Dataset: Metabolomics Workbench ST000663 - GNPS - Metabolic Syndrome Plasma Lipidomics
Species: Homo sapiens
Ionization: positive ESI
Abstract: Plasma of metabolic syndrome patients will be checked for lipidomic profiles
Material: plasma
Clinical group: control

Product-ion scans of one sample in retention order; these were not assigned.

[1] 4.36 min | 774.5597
Peak m/z | Rel. Int.
184.0725 | 27
756.5482 | 96
774.5583 | 100

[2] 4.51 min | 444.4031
Peak m/z | Rel. Int.
71.0900 | 4
172.9699 | 2
175.9145 | 5
193.9330 | 2
279.9626 | 9
296.0151 | 5
311.2843 | 7
311.3112 | 9
340.0388 | 12
413.2103 | 11
426.3715 | 53
427.3072 | 8
427.3276 | 8
444.4056 | 100

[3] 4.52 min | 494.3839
Peak m/z | Rel. Int.
59.0635 | 3
71.0887 | 1
81.0721 | 1
102.1279 | 4
103.0851 | 1
104.0720 | 1
125.0595 | 2
133.0681 | 1
139.0614 | 3
140.0722 | 3
152.0734 | 1
153.0544 | 1
167.0347 | 1
170.0753 | 1
175.1063 | 1
183.0628 | 1
205.1419 | 1
253.0514 | 1
347.3280 | 1
381.3396 | 1
388.2831 | 1
389.3405 | 2
391.3482 | 2
404.3412 | 5
405.3590 | 18
416.3534 | 2
419.3518 | 4
434.3597 | 2
447.3494 | 10
448.3648 | 4
448.3958 | 1
458.3726 | 1
465.3593 | 3
476.3676 | 14
476.4057 | 2
494.3815 | 100

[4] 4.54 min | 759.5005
Peak m/z | Rel. Int.
161.0923 | 5
177.1289 | 14
184.0719 | 20
217.1564 | 4
219.1742 | 100
220.0947 | 3
281.0457 | 6
306.1095 | 4
489.2504 | 2
518.1892 | 2
524.2584 | 7
524.2883 | 2
653.1454 | 3
655.3805 | 7
655.4032 | 6
673.3942 | 11
697.4037 | 20
699.3043 | 3
699.4138 | 6
715.3749 | 4
717.4091 | 3
718.1634 | 4
728.3867 | 3
741.4543 | 5
742.4423 | 5
742.4642 | 12
742.4865 | 4
742.5040 | 3

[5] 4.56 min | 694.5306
Peak m/z | Rel. Int.
59.0621 | 3
572.2357 | 4
579.5318 | 100
622.3980 | 4
634.1674 | 2
634.4179 | 3
636.4127 | 10
659.4676 | 2
694.5237 | 13

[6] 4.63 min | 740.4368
Peak m/z | Rel. Int.
88.1128 | 17
266.9810 | 19
267.9767 | 14
323.1705 | 5
324.3348 | 7
337.2715 | 4
350.3387 | 12
414.2554 | 3
466.7306 | 1
620.3667 | 2
627.2739 | 3
637.1639 | 7
638.1605 | 10
653.3243 | 24
679.3538 | 4
680.1541 | 2
723.5336 | 4
740.4366 | 100

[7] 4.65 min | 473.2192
Peak m/z | Rel. Int.
117.0104 | 3
147.0202 | 10
147.1166 | 4
165.0294 | 4
210.9926 | 3
215.0821 | 2
229.0021 | 5
305.0321 | 4
335.1755 | 4
361.0986 | 10
417.1582 | 100
473.2202 | 28

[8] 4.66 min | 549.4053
Peak m/z | Rel. Int.
119.0852 | 11
133.1002 | 10
135.1214 | 8
137.0936 | 3
147.1205 | 7
201.1650 | 6
317.1055 | 27
335.1229 | 29
345.2717 | 27
353.1322 | 3
361.2487 | 8
377.1443 | 3
489.2474 | 71
489.2828 | 6
507.2617 | 35
549.4097 | 100

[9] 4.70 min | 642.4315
Peak m/z | Rel. Int.
119.0845 | 7
223.0512 | 6
272.2086 | 3
279.1199 | 3
335.1789 | 6
337.1823 | 2
338.1907 | 3
397.0671 | 2
453.1237 | 14
455.1311 | 6
456.1344 | 8
457.1336 | 3
509.1870 | 23
512.1812 | 3
512.2037 | 10
513.1935 | 10
565.2368 | 3
565.2595 | 4
568.2573 | 7
569.2604 | 14
621.3017 | 14
624.3231 | 10
625.3209 | 100
625.4080 | 18
642.4359 | 10

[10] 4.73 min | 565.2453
Peak m/z | Rel. Int.
215.1422 | 3
223.0513 | 18
241.0617 | 3
271.2057 | 5
279.1131 | 12
297.1299 | 2
321.0257 | 2
335.1725 | 5
397.0536 | 3
453.1193 | 21
509.1813 | 76
565.2445 | 100

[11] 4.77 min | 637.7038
Peak m/z | Rel. Int.
223.0547 | 3
271.2085 | 4
279.1126 | 6
335.1765 | 7
397.0615 | 2
453.1186 | 7
509.1843 | 27
565.2457 | 27
621.3066 | 100

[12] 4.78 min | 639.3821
Peak m/z | Rel. Int.
215.1431 | 2
223.0519 | 7
224.0550 | 4
271.2059 | 5
272.2091 | 6
279.1147 | 8
280.1179 | 6
335.1775 | 8
336.1807 | 10
398.0627 | 2
453.1220 | 9
454.1253 | 12
509.1833 | 23
510.1862 | 33
565.2469 | 11
566.2492 | 37
620.3172 | 3
621.3085 | 14
622.3103 | 100
623.9446 | 3

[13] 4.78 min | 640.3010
Peak m/z | Rel. Int.
223.0515 | 3
224.0549 | 3
272.2081 | 3
279.1137 | 3
280.1174 | 3
335.1771 | 3
336.1795 | 4
337.1837 | 3
453.1229 | 2
454.1253 | 6
455.1295 | 5
509.1824 | 5
510.1875 | 19
511.1903 | 24
566.2502 | 10
567.2527 | 21
622.3124 | 23
623.3148 | 100

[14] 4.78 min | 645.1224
Peak m/z | Rel. Int.
135.8870 | 19
511.1825 | 25
512.1906 | 100
624.3118 | 28

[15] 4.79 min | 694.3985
Peak m/z | Rel. Int.
74.0977 | 10
155.0213 | 1
509.1678 | 5
579.5236 | 11
621.3060 | 18
694.3933 | 100

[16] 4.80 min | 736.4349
Peak m/z | Rel. Int.
116.1432 | 79
184.0742 | 2
511.1889 | 3
621.2953 | 2
621.3121 | 6
621.3215 | 3
622.3038 | 11
623.2949 | 5
623.3226 | 15
676.4068 | 24
718.5445 | 2
736.4399 | 100

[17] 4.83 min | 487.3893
Peak m/z | Rel. Int.
57.0725 | 2
95.0858 | 2
149.0965 | 2
151.0752 | 9
157.1006 | 3
163.0737 | 5
165.0910 | 32
167.0687 | 2
175.0735 | 5
175.1112 | 4
177.0910 | 15
185.1319 | 2
188.0822 | 3
189.0912 | 10
189.1295 | 3
191.1060 | 13
199.1116 | 2
203.1062 | 31
205.1198 | 10
217.1201 | 10
219.1393 | 5
231.1377 | 14
245.1528 | 8
263.1304 | 3
273.1837 | 3
345.2777 | 3
357.2838 | 3
399.3184 | 3
399.3565 | 3
409.3488 | 4
427.3557 | 100
445.3658 | 72
469.4104 | 9

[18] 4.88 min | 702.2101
Peak m/z | Rel. Int.
73.0489 | 3
147.0637 | 2
149.0438 | 3
184.0715 | 3
207.0354 | 4
223.0625 | 20
225.0409 | 3
266.9984 | 13
281.0486 | 18
285.0062 | 7
297.0807 | 12
299.0588 | 6
315.0935 | 3
341.0180 | 30
355.0683 | 92
359.0273 | 8
371.0996 | 72
415.0258 | 2
429.0871 | 54
429.1163 | 2
445.1171 | 50
463.1314 | 2
519.1270 | 4
519.1586 | 2
667.1718 | 15
702.2082 | 100

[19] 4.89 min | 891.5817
Peak m/z | Rel. Int.
163.1110 | 12
179.1049 | 3
203.1421 | 3
217.1614 | 11
219.1734 | 99
220.0975 | 2
253.1412 | 3
260.1639 | 2
306.1092 | 5
346.1789 | 3
364.1500 | 4
413.1506 | 4
468.1955 | 3
468.2193 | 12
504.1765 | 2
519.1985 | 32
524.2745 | 44
552.3425 | 2
564.3296 | 4
575.2582 | 39
630.3177 | 7
631.3214 | 95
686.3598 | 2
686.3849 | 5
687.3859 | 36
742.4368 | 5
742.4693 | 2
743.4415 | 34
744.4404 | 3
759.4495 | 5
800.4856 | 23
816.5328 | 3
831.4210 | 4
891.5803 | 100

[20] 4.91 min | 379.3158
Peak m/z | Rel. Int.
98.9755 | 2
101.0600 | 4
145.9100 | 1
149.0229 | 13
149.0430 | 1
149.1348 | 1
154.9324 | 3
155.0998 | 1
172.9419 | 4
186.9320 | 1
187.9532 | 1
196.9409 | 2
198.9711 | 1
214.9534 | 34
214.9877 | 3
229.0022 | 1
232.9656 | 9
239.1327 | 1
249.0791 | 1
256.9627 | 9
257.0090 | 6
258.9370 | 2
258.9610 | 13
274.9773 | 4
275.0046 | 5
275.0181 | 2
276.9493 | 1
276.9706 | 3
316.9297 | 1
318.9606 | 1
319.0098 | 4
319.1950 | 2
370.2560 | 1
379.3193 | 100

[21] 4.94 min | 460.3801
Peak m/z | Rel. Int.
69.0480 | 4
88.1231 | 3
164.0707 | 3
173.1056 | 4
174.1457 | 5
175.0717 | 5
177.0764 | 8
178.0896 | 3
182.0791 | 4
192.1029 | 3
201.0838 | 4
215.0984 | 2
217.1238 | 6
325.3122 | 2
326.3095 | 10
327.3122 | 5
327.3277 | 8
363.3108 | 10
414.3663 | 4
414.3829 | 5
424.3535 | 4
442.3670 | 98
443.2596 | 7
460.3753 | 100

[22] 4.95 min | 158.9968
Peak m/z | Rel. Int.
54.9887 | 5
56.9671 | 32
98.9757 | 100

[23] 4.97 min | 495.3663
Peak m/z | Rel. Int.
85.1017 | 2
125.0604 | 13
141.0508 | 2
153.0540 | 35
157.0501 | 2
169.0488 | 5
183.0588 | 2
293.2196 | 3
363.3198 | 2
413.2536 | 4
419.3538 | 100
461.3692 | 3
495.3668 | 72

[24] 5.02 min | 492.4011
Peak m/z | Rel. Int.
60.0857 | 3
100.1112 | 3
102.1284 | 100
175.1110 | 3
251.0426 | 15
269.1451 | 2
307.1080 | 23
307.1330 | 2
325.2172 | 7
363.1712 | 53
369.0107 | 2
419.2372 | 44
429.1122 | 6
475.2923 | 68
492.4024 | 18

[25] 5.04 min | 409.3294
Peak m/z | Rel. Int.
71.0873 | 6
121.0283 | 9
149.0227 | 100
150.0259 | 43
151.0766 | 8
165.0961 | 5
167.0338 | 19
168.0314 | 7
168.0372 | 3
177.0977 | 11
179.1028 | 5
262.1535 | 9
279.1560 | 7
280.1679 | 29
392.2897 | 70
392.3133 | 6

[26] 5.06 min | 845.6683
Peak m/z | Rel. Int.
184.0737 | 21
219.1688 | 3
219.1820 | 3
383.3366 | 8
413.2660 | 100
455.3025 | 3
455.3234 | 3
455.3446 | 11
677.5428 | 5
695.0212 | 3
697.5230 | 5
700.5331 | 2
827.6027 | 3
827.6343 | 3
845.6630 | 72

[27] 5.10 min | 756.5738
Peak m/z | Rel. Int.
123.1174 | 4
135.1239 | 10
137.1344 | 8
149.1317 | 14
177.1647 | 10
184.0762 | 20
191.1755 | 8
201.1674 | 2
243.1990 | 6
285.2547 | 10
299.2645 | 5
353.3192 | 9
365.3133 | 6
463.4117 | 4
489.4507 | 7
492.4669 | 4
514.4574 | 75
515.4946 | 7
545.5076 | 100
638.4405 | 25
638.4686 | 15
686.5201 | 18
697.4927 | 3
698.5349 | 5
698.5517 | 8
738.5109 | 5
739.5026 | 3
756.5677 | 74

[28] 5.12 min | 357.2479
Peak m/z | Rel. Int.
162.9454 | 16
180.9588 | 5
184.0794 | 30
240.0300 | 3
264.2679 | 18
348.2386 | 39
354.1494 | 14
357.2517 | 100

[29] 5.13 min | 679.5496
Peak m/z | Rel. Int.
59.0632 | 16
126.0027 | 2
184.0732 | 38
185.0762 | 18
185.2384 | 2
186.0780 | 21
187.0803 | 7
661.5455 | 3
662.4561 | 4
676.5499 | 4
679.5480 | 100

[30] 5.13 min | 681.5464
Peak m/z | Rel. Int.
331.1271 | 1
377.0866 | 1
387.2013 | 1
433.1404 | 1
433.1546 | 3
468.4850 | 2
474.4689 | 5
492.4753 | 2
498.4840 | 19
516.4984 | 1
583.2484 | 2
621.3060 | 1
622.4754 | 41
639.3124 | 12
664.4700 | 1
679.3556 | 2
681.5458 | 100

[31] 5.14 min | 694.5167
Peak m/z | Rel. Int.
184.0759 | 1
236.2410 | 1
252.2284 | 2
264.2702 | 1
280.2611 | 1
346.0243 | 1
419.2348 | 1
448.7759 | 1
474.4603 | 12
474.5033 | 1
492.4422 | 1
492.4778 | 10
498.4706 | 1
579.5300 | 10
602.9777 | 1
610.3907 | 1
654.4025 | 3
654.4236 | 4
664.9747 | 9
685.0545 | 1
692.2894 | 1
692.7743 | 1
694.5106 | 100

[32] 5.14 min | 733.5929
Peak m/z | Rel. Int.
184.0735 | 38
414.3031 | 5
657.5179 | 5
675.5388 | 100
698.5455 | 3
733.5842 | 25

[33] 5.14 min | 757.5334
Peak m/z | Rel. Int.
514.4578 | 9
638.4499 | 23
697.5204 | 100
705.4913 | 2
757.5259 | 24

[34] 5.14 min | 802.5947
Peak m/z | Rel. Int.
184.0723 | 21
185.0713 | 2
784.5787 | 84
802.5854 | 100

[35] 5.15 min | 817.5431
Peak m/z | Rel. Int.
163.1137 | 7
179.1063 | 5
184.0724 | 2
219.1735 | 26
308.1242 | 2
346.1762 | 2
364.1840 | 6
444.2236 | 2
470.2226 | 9
475.2599 | 3
503.2967 | 7
526.2889 | 9
576.2676 | 12
582.3400 | 2
582.3578 | 3
614.3320 | 1
632.3309 | 26
670.3849 | 3
688.3895 | 64
713.4835 | 6
731.4979 | 4
744.4540 | 32
757.5291 | 11
759.5852 | 3
800.5087 | 12
817.5382 | 100

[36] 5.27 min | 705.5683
Peak m/z | Rel. Int.
86.0956 | 1
125.0023 | 1
184.0734 | 33
185.0763 | 10
186.0780 | 11
187.0815 | 3
188.0850 | 1
373.1024 | 1
494.4909 | 1
524.5089 | 2
525.5012 | 1
648.4958 | 1
649.4850 | 2
687.5643 | 2
701.5513 | 4
702.5613 | 5
703.5684 | 1
705.5625 | 100

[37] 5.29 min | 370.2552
Peak m/z | Rel. Int.
77.0445 | 2
118.9168 | 4
136.9337 | 12
162.9471 | 44
180.9536 | 16
184.0783 | 6
222.0199 | 4
240.0320 | 20
262.2527 | 16
361.2490 | 35
370.2582 | 100

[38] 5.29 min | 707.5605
Peak m/z | Rel. Int.
86.0951 | 1
184.0710 | 2
185.0772 | 1
494.4846 | 2
494.5002 | 1
500.4860 | 2
524.5002 | 20
648.4891 | 30
707.5671 | 100

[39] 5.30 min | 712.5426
Peak m/z | Rel. Int.
124.9940 | 3
184.0736 | 49
500.4758 | 7
518.4817 | 5
518.4991 | 7
540.4720 | 30
540.5161 | 2
662.3348 | 3
664.4571 | 37
701.5543 | 92
712.5332 | 100

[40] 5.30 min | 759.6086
Peak m/z | Rel. Int.
184.0729 | 32
701.5551 | 100
759.6044 | 11
